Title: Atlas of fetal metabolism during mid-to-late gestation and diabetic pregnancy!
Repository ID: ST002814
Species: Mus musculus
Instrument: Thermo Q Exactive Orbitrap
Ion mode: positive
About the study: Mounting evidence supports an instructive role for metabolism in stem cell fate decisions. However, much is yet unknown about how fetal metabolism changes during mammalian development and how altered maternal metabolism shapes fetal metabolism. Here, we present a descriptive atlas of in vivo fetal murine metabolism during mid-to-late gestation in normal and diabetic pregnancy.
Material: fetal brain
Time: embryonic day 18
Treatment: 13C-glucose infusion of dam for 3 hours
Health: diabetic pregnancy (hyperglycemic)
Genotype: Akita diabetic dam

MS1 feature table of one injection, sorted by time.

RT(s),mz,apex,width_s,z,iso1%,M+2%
1380,242.2464,2.8e4,13,-,-,-
1380,355.3662,2.7e4,13,-,-,-
1380,180.1010,2.5e4,27,-,-,-
1380,284.2932,2.4e4,20,-,-,-
1380,241.0845,2.2e4,20,-,-,-
1380,165.1015,1.9e4,23,-,-,-
1380,433.3541,1.9e4,17,-,-,-
1380,194.1531,1.7e4,24,-,-,-
1380,223.1793,1.7e4,13,-,-,-
1380,144.1377,1.7e4,27,-,-,-
1380,230.1164,1.7e4,27,-,-,-
1380,222.1839,1.6e4,13,-,-,-
1380,162.0906,1.5e4,21,-,-,-
1380,156.1376,1.5e4,30,-,-,-
1380,173.1277,1.3e4,220,-,-,-
1380,170.1532,1.3e4,17,-,-,-
1380,154.1219,1.2e4,27,-,-,-
1380,178.1219,1.2e4,24,-,-,-
1380,209.0593,1.1e4,13,-,-,-
1380,166.1219,9.8e3,17,-,-,-
1383,169.1328,7.4e4,30,-,-,-
1383,188.9568,4.2e4,24,-,-,-
1383,219.0462,2.9e4,20,-,-,-
1383,236.1997,2.9e4,17,-,-,-
1383,250.9865,2.1e4,14,-,-,-
1386,220.1320,1.1e5,21,1,12,-
1386,202.1218,9.7e4,17,-,-,-
1386,212.0642,2.1e4,24,-,-,-
1386,147.0757,1.9e4,117,-,-,-
1386,181.1691,1.8e4,14,-,-,-
1386,195.1848,1.7e4,14,-,-,-
1386,184.0723,1.0e4,100,-,-,-
1390,158.0957,3.5e4,24,-,-,-
1390,132.0762,2.1e4,103,-,-,-
1390,226.1581,2.0e4,21,-,-,-
1390,195.1122,1.1e4,35,-,-,-
1390,139.1223,9.3e3,14,-,-,-
1390,219.1481,8.4e3,64,-,-,-
1390,313.3195,8.3e3,21,-,-,-
1390,285.2883,6.2e3,14,-,-,-
1393,218.2103,7.6e4,21,-,-,-
1393,122.0597,5.4e4,32,-,-,-
1393,144.0802,2.4e4,17,-,-,-
1393,138.0656,1.6e4,49,-,-,-
1393,308.0892,1.2e4,97,-,-,-
1393,234.0896,6.2e3,58,-,-,-
1393,190.1430,4.8e3,43,-,-,-
1397,184.1687,1.9e4,38,-,-,-
1397,198.0543,9.2e3,18,-,-,-
1397,130.0647,5.6e3,25,-,-,-
1400,164.9698,9.0e3,151,-,-,-
1400,147.0546,6.1e3,25,-,-,-
1404,169.0011,1.2e4,133,-,-,-
1404,188.9472,5.2e3,108,-,-,-
1408,180.9808,1.7e4,143,-,-,-
1408,212.0719,1.2e4,25,-,-,-
1411,151.0317,6.7e3,18,-,-,-
1419,186.9516,1.3e4,157,-,-,-
1419,270.3138,8.7e3,50,-,-,-
1419,298.3452,5.9e3,40,-,-,-
1419,170.9966,4.6e3,94,-,-,-
1419,116.1067,4.6e3,44,-,-,-
1419,258.2777,4.5e3,33,-,-,-
1419,366.0717,4.5e3,58,-,-,-
1419,181.0136,3.9e3,47,-,-,-
1419,140.0700,3.8e3,36,-,-,-
1419,166.9653,3.6e3,36,-,-,-
1422,178.9853,4.5e4,150,-,-,-
1422,154.9895,1.0e4,43,-,-,-
1422,198.0073,5.6e3,93,-,-,-
1422,134.0442,3.8e3,65,-,-,-
1426,242.2827,2.3e4,54,1,19,-
1426,214.2517,2.0e4,61,-,-,-
1426,216.9782,7.0e3,133,-,-,-
1426,217.0809,6.4e3,204,-,-,-
1426,194.1280,4.4e3,87,-,-,-
1426,188.1637,3.3e3,26,-,-,-
1429,214.9825,1.5e4,183,-,-,-
1429,196.0119,1.3e4,136,-,-,-
1429,202.9626,8.3e3,193,-,-,-
1429,196.9941,5.1e3,76,-,-,-
1433,200.9672,2.1e4,172,-,-,-
1433,181.9962,8.8e3,140,-,-,-
1433,371.0271,7.4e3,200,-,-,-
1433,241.1783,3.8e3,29,-,-,-
1437,210.0274,1.1e4,172,-,-,-
1437,254.1483,3.8e3,39,-,-,-
1437,138.0543,3.6e3,29,-,-,-
1437,130.0647,3.4e3,22,-,-,-
1440,209.0118,4.9e3,79,-,-,-
1444,208.1616,3.7e3,36,-,-,-
1444,157.1329,3.7e3,36,-,-,-
1447,193.0010,8.9e4,147,1,7,38
1447,244.2620,4.8e3,39,-,-,-
1447,232.1895,3.9e3,32,-,-,-
1447,237.1842,3.6e3,54,-,-,-
1451,212.1296,1.3e4,39,-,-,-
1451,207.0166,1.3e4,126,-,-,-
1451,240.1343,3.8e3,36,-,-,-
1455,126.0215,3.5e3,25,-,-,-
1458,322.0346,4.9e3,58,-,-,-
1458,380.3347,4.7e3,65,-,-,-
1458,361.2099,3.9e3,79,-,-,-
1458,230.2099,3.6e3,29,-,-,-
1462,211.0957,4.3e3,51,-,-,-
1466,245.2095,4.7e3,43,-,-,-
1466,171.1717,4.5e3,21,-,-,-
1466,241.1435,4.2e3,79,-,-,-
1469,170.0806,3.3e3,32,-,-,-
1472,259.1888,3.4e3,40,-,-,-
1476,212.1151,1.2e4,33,-,-,-
1476,252.0477,3.9e3,43,-,-,-
1480,327.1684,3.7e3,29,-,-,-
1480,155.0806,3.5e3,18,-,-,-
1480,143.0696,3.4e3,29,-,-,-
1483,331.1841,4.0e3,18,-,-,-
1487,347.1943,4.6e3,50,-,-,-
1487,468.3865,4.5e3,72,-,-,-
1491,194.1530,1.2e4,54,-,-,-
1491,285.1789,3.8e3,33,-,-,-
1494,268.1527,4.3e3,100,-,-,-
1498,141.0652,4.2e3,32,-,-,-
1502,212.1760,4.0e4,18,-,-,-
1502,171.1714,1.5e4,47,-,-,-
1502,409.2421,7.4e3,204,-,-,-
1502,230.1294,6.4e3,36,-,-,-
1502,258.2777,5.3e3,47,-,-,-
1502,323.1681,4.8e3,86,-,-,-
1502,324.1422,4.7e3,76,-,-,-
1502,198.1481,4.6e3,193,-,-,-
1502,241.1781,4.1e3,43,-,-,-
1502,333.1876,4.1e3,40,-,-,-
1502,120.0804,3.7e3,22,-,-,-
1502,180.1122,3.6e3,36,-,-,-
1505,200.1714,4.6e3,162,-,-,-
1505,269.2094,4.3e3,157,-,-,-
1505,138.0907,4.2e3,97,-,-,-
1509,424.3604,5.1e3,111,-,-,-
1509,195.1369,4.4e3,94,-,-,-
1509,309.1789,4.3e3,125,-,-,-
1509,306.2981,4.2e3,58,-,-,-
1509,170.0805,4.2e3,43,-,-,-
1509,267.1700,4.0e3,33,-,-,-
1509,190.1429,3.8e3,25,-,-,-
1512,224.0903,5.5e3,270,-,-,-
1512,231.1578,4.9e3,140,-,-,-
1512,194.1280,4.7e3,53,-,-,-
1512,242.1377,4.4e3,25,-,-,-
1512,134.0804,4.4e3,22,-,-,-
1519,212.0123,3.1e4,57,-,-,-
1519,280.1526,4.3e3,46,-,-,-
1523,230.2466,6.4e4,43,1,15,-
1523,171.1041,7.5e3,166,-,-,-
1523,341.2161,6.1e3,124,-,-,-
1523,319.1644,4.9e3,93,-,-,-
1523,324.1422,4.8e3,21,-,-,-
1523,240.1343,4.8e3,29,-,-,-
1523,199.1319,4.8e3,140,-,-,-
1523,208.1617,4.2e3,32,-,-,-
1527,212.0524,8.3e3,82,-,-,-
1527,171.1058,7.0e3,93,-,-,-
1527,135.0799,4.7e3,158,-,-,-
1527,116.1067,4.5e3,181,-,-,-
1527,139.0747,4.5e3,171,-,-,-
1527,199.0958,4.4e3,64,-,-,-
1530,140.0699,4.5e3,81,-,-,-
1534,226.1213,5.5e3,60,-,-,-
1534,247.2252,5.2e3,86,-,-,-
1534,137.0243,5.2e3,81,-,-,-
1534,206.0879,5.0e3,53,-,-,-
1534,237.1843,4.8e3,109,-,-,-
1534,254.1485,4.5e3,152,-,-,-
1534,246.1686,3.7e3,29,-,-,-
1537,91.0544,6.5e3,57,-,-,-
1537,241.1437,5.0e3,46,-,-,-
1537,256.2255,4.6e3,21,-,-,-
1537,344.0322,4.0e3,18,-,-,-
1541,213.0936,1.9e4,21,-,-,-
1541,452.3921,4.8e3,39,-,-,-
1541,195.1368,4.4e3,21,-,-,-
1541,232.1895,4.2e3,28,-,-,-
1541,231.0495,3.8e3,28,-,-,-
1544,304.2980,1.5e4,50,-,-,-
1544,212.1786,1.1e4,28,-,-,-
1544,138.0544,4.0e3,28,-,-,-
1548,171.0866,9.7e3,162,-,-,-
1551,212.1044,2.8e4,67,-,-,-
1551,228.2673,7.8e3,103,-,-,-
1551,383.2018,4.5e3,50,-,-,-
1551,167.0809,4.3e3,74,-,-,-
1555,202.2155,2.5e4,39,-,-,-
1555,251.1992,4.1e3,32,-,-,-
1558,490.9773,5.7e3,35,-,-,-
1558,204.0855,3.9e3,21,-,-,-
1562,190.1154,3.8e3,25,-,-,-
1566,171.1229,4.1e3,28,-,-,-
1573,229.1256,4.4e3,163,-,-,-
1573,380.3345,4.2e3,42,-,-,-
1583,146.1168,4.4e3,42,-,-,-
1583,426.1617,3.7e3,21,-,-,-
1587,324.1424,4.6e3,49,-,-,-
1587,230.1293,4.3e3,35,-,-,-
1590,212.0617,3.6e4,74,-,-,-
1590,212.1247,2.7e4,28,-,-,-
1590,231.1577,4.7e3,28,-,-,-
1590,104.0591,4.4e3,56,-,-,-
1594,171.1058,7.2e3,49,-,-,-
1594,206.0880,4.7e3,59,-,-,-
1594,283.1013,4.2e3,63,-,-,-
1594,157.1329,4.0e3,63,-,-,-
1597,200.2362,7.9e3,123,-,-,-
1597,214.2155,7.6e3,49,-,-,-
1597,161.1164,5.0e3,124,-,-,-
1597,89.0711,4.3e3,53,-,-,-
1601,187.2239,5.5e3,98,-,-,-
1601,213.1946,5.3e3,56,-,-,-
1604,212.1294,2.8e4,35,-,-,-
1604,174.1844,5.2e3,35,-,-,-
1604,240.1344,3.7e3,45,-,-,-
1608,158.1896,3.9e4,66,-,-,-
1608,188.0909,4.9e3,224,-,-,-
1611,171.1197,8.9e3,113,-,-,-
1611,208.1618,4.8e3,63,-,-,-
1611,103.0865,4.6e3,31,-,-,-
1611,153.0500,3.9e3,49,-,-,-
1615,212.1041,3.0e4,42,-,-,-
1615,327.0759,8.3e3,77,-,-,-
1615,230.1164,5.7e3,66,-,-,-
1615,366.2083,5.6e3,266,-,-,-
1615,570.4540,5.6e3,24,-,-,-
1615,299.1585,5.3e3,138,-,-,-
1615,383.2019,5.1e3,45,-,-,-
1615,309.1792,4.9e3,28,-,-,-
1615,380.3348,4.6e3,38,-,-,-
1618,186.2208,3.8e4,205,-,-,-
1618,251.1991,4.1e3,17,-,-,-
1618,231.0494,3.8e3,49,-,-,-
1621,211.0661,4.9e3,17,-,-,-
1621,199.1318,4.5e3,77,-,-,-
1625,171.1196,7.7e3,21,-,-,-
1628,316.2826,5.0e3,262,-,-,-
1632,396.9138,4.9e3,28,-,-,-
1632,164.0910,4.6e3,17,-,-,-
1632,299.3036,4.1e3,28,-,-,-
1635,212.0898,7.7e4,17,-,-,-
1639,212.1356,1.1e4,90,-,-,-
1639,91.0543,6.5e3,24,-,-,-
1639,170.0805,4.3e3,66,-,-,-
1639,269.2096,4.3e3,63,-,-,-
1639,200.1715,4.2e3,21,-,-,-
1639,256.2254,4.1e3,56,-,-,-
1642,171.1233,4.5e3,38,-,-,-
1646,199.0958,5.2e3,52,-,-,-
1646,161.1164,5.2e3,18,-,-,-
1646,245.2094,4.3e3,134,-,-,-
1646,253.1459,4.2e3,21,-,-,-
1649,130.0647,4.8e3,119,-,-,-
1649,268.1526,4.7e3,31,-,-,-
1649,264.2516,4.2e3,31,-,-,-
1649,138.0907,4.1e3,38,-,-,-
1649,179.1057,3.9e3,17,-,-,-
